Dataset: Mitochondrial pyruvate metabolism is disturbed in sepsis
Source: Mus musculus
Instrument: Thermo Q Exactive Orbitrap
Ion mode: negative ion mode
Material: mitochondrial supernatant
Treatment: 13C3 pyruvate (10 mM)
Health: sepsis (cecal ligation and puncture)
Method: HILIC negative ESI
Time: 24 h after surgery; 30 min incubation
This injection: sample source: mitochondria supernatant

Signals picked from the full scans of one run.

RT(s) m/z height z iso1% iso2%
389 257.924 6.0e5 - - -
390 369.923 4.8e5 - - -
390 308.206 3.8e5 - - -
394 304.957 4.1e5 - - -
395 155.002 6.7e6 - - -
395 113.024 2.0e6 - - -
397 210.999 3.6e5 - - -
399 112.098 9.9e5 - - -
399 139.080 4.5e5 - - -
399 156.085 1.7e6 - - -
399 179.073 1.0e6 - - -
399 274.029 9.6e5 - - -
399 239.093 7.3e5 - - -
399 273.031 6.4e5 - - -
399 156.087 4.4e5 - - -
399 138.074 4.4e5 - - -
399 155.079 3.6e5 - - -
413 113.024 1.7e6 - - -
416 147.030 3.1e5 - - -
423 116.930 4.9e5 - - -
423 141.018 3.8e5 - - -
423 155.002 8.8e6 - - -
423 183.898 5.2e5 - - -
424 98.061 5.3e5 - - -
426 132.067 5.5e5 - - -
430 308.170 3.6e5 - - -
433 190.108 3.2e5 - - -
435 280.175 6.0e5 - - -
436 354.175 3.7e5 - - -
440 155.002 9.2e6 - - -
440 156.103 4.4e6 - - -
440 140.108 3.2e6 - - -
440 303.960 2.1e6 - - -
440 302.962 1.1e6 - - -
440 184.896 1.1e6 - - -
440 202.987 9.4e5 - - -
440 411.934 6.7e5 - - -
440 211.919 5.9e5 - - -
440 384.965 3.6e5 - - -
440 234.969 3.4e5 - - -
440 289.895 3.2e5 - - -
440 316.120 8.4e5 - - -
440 187.010 3.3e5 - - -
442 385.962 4.0e5 - - -
448 155.002 1.0e7 - - -
451 155.002 1.1e7 - - -
451 368.152 6.2e5 - - -
455 322.185 1.7e6 - - -
455 306.191 4.3e5 - - -
458 155.002 9.9e6 - - -
459 234.969 3.1e5 - - -
465 155.002 1.1e7 - - -
465 234.981 3.3e5 - - -
467 234.969 3.3e5 - - -
472 209.947 3.3e5 - - -
474 262.165 1.1e6 - - -
476 249.977 3.2e5 - - -
477 209.004 4.1e5 - - -
481 115.921 9.5e6 - - -
481 217.002 8.5e6 - - -
481 117.929 3.9e6 - - -
481 159.122 6.0e5 - - -
481 345.274 3.5e5 - - -
486 318.227 1.3e6 - - -
487 96.970 4.3e6 - - -
488 103.040 1.0e7 - - -
488 101.024 4.8e6 - - -
490 141.015 9.7e5 - - -
491 234.969 3.4e5 - - -
493 158.119 6.9e6 - - -
493 147.020 1.1e6 - - -
493 240.121 6.7e5 - - -
494 338.141 4.8e5 - - -
495 300.126 3.8e6 1 11 4
495 338.199 5.5e5 - - -
496 326.109 3.1e5 - - -
498 134.047 3.1e5 - - -
499 115.921 1.0e7 - - -
499 217.003 9.6e6 - - -
499 172.958 1.8e6 - - -
499 130.087 6.4e5 - - -
499 280.167 3.3e5 - - -
499 178.973 9.7e5 - - -
501 173.104 3.4e5 - - -
502 172.134 8.9e5 - - -
505 234.872 5.3e5 - - -
505 236.870 3.3e5 - - -
505 334.079 4.5e5 - - -
505 242.872 3.6e5 - - -
505 301.126 3.5e5 - - -
506 240.870 8.4e5 - - -
506 202.145 3.5e5 - - -
506 223.019 3.0e6 - - -
506 95.025 3.7e5 - - -
507 234.969 3.6e5 - - -
507 283.027 8.1e5 - - -
508 139.038 5.6e5 - - -
509 236.991 6.0e5 - - -
509 401.129 9.7e5 1 17 -
509 237.871 5.6e5 - - -
511 238.869 6.2e5 - - -
511 239.871 3.0e5 - - -
511 203.023 5.4e5 - - -
512 102.056 3.2e5 - - -
514 117.929 4.8e6 - - -
514 201.025 4.0e6 - - -
514 153.056 1.5e6 - - -
514 156.001 7.8e5 - - -
514 299.005 1.5e6 1 10 -
514 223.950 3.4e5 - - -
515 305.022 9.3e5 - - -
515 194.906 3.6e5 - - -
515 94.981 3.2e6 - - -
516 183.027 5.3e5 - - -
517 290.952 1.1e6 - - -
517 143.991 1.2e6 - - -
517 381.008 3.2e5 - - -
518 335.077 8.3e5 - - -
518 134.895 4.0e5 - - -
520 185.043 4.3e6 1 7 -
520 238.948 5.9e5 - - -
520 393.962 4.8e5 - - -
520 481.982 4.7e5 - - -
520 108.996 4.5e5 - - -
520 272.937 3.0e5 - - -
520 209.953 3.0e5 - - -
520 113.024 2.4e6 - - -
520 114.934 2.2e6 - - -
520 174.113 1.8e6 1 10 -
520 99.009 1.7e6 - - -
520 118.927 1.2e6 - - -
520 190.949 1.2e6 - - -
520 157.012 1.1e6 - - -
520 270.942 1.0e6 - - -
520 161.914 9.7e5 - - -
520 218.006 6.2e5 - - -
520 234.969 4.0e5 - - -
520 264.965 3.5e5 - - -
521 267.045 4.3e5 - - -
521 291.988 4.4e5 - - -
521 171.986 3.2e5 - - -
522 191.947 1.1e6 - - -
522 237.950 9.2e5 - - -
522 221.955 8.1e5 - - -
522 213.038 4.8e5 - - -
522 146.966 3.1e5 - - -
522 91.921 3.0e5 - - -
522 169.012 2.0e6 - - -
522 213.908 1.2e6 - - -
522 237.971 8.6e5 - - -
522 435.946 4.6e5 - - -
522 90.924 4.1e5 - - -
523 316.977 7.0e6 1 8 38
523 399.978 1.6e6 - - -
523 398.981 1.4e6 - - -
523 156.991 9.7e5 - - -
523 207.952 8.1e5 - - -
523 240.968 7.2e5 - - -
523 300.983 4.4e5 - - -
523 239.945 4.1e5 - - -
523 188.017 3.9e5 - - -
523 344.972 3.8e5 - - -
523 320.970 3.7e5 - - -
523 345.970 3.7e5 - - -
524 317.975 1.0e7 - - -
524 217.002 9.8e6 - - -
524 271.939 6.8e6 - - -
524 175.962 8.4e5 - - -
524 89.926 6.9e5 - - -
524 400.976 5.8e5 - - -
524 199.059 5.6e5 - - -
524 301.980 4.9e5 - - -
524 412.932 4.7e5 - - -
524 295.910 3.8e5 - - -
524 177.958 3.4e5 - - -
524 288.898 3.3e5 - - -
524 392.963 3.1e5 - - -
524 208.950 6.6e6 - - -
524 218.980 1.7e6 - - -
524 233.994 6.3e5 - - -
524 263.968 6.1e5 - - -
524 212.910 6.0e5 - - -
524 320.950 4.9e5 - - -
524 191.984 4.6e5 - - -
524 319.952 4.3e5 - - -
524 261.028 4.2e5 - - -
524 192.955 4.1e5 - - -
524 361.003 3.7e5 - - -
524 362.001 3.4e5 - - -
525 222.953 4.0e5 - - -
525 220.976 6.7e5 - - -
525 279.001 5.5e5 - - -
525 287.993 3.2e5 - - -
526 219.978 1.5e6 - - -
526 368.152 1.3e6 1 14 -
526 262.970 8.2e5 - - -
526 232.996 5.4e5 - - -
526 199.028 4.4e5 - - -
526 176.960 3.7e5 - - -
526 106.918 3.7e5 - - -
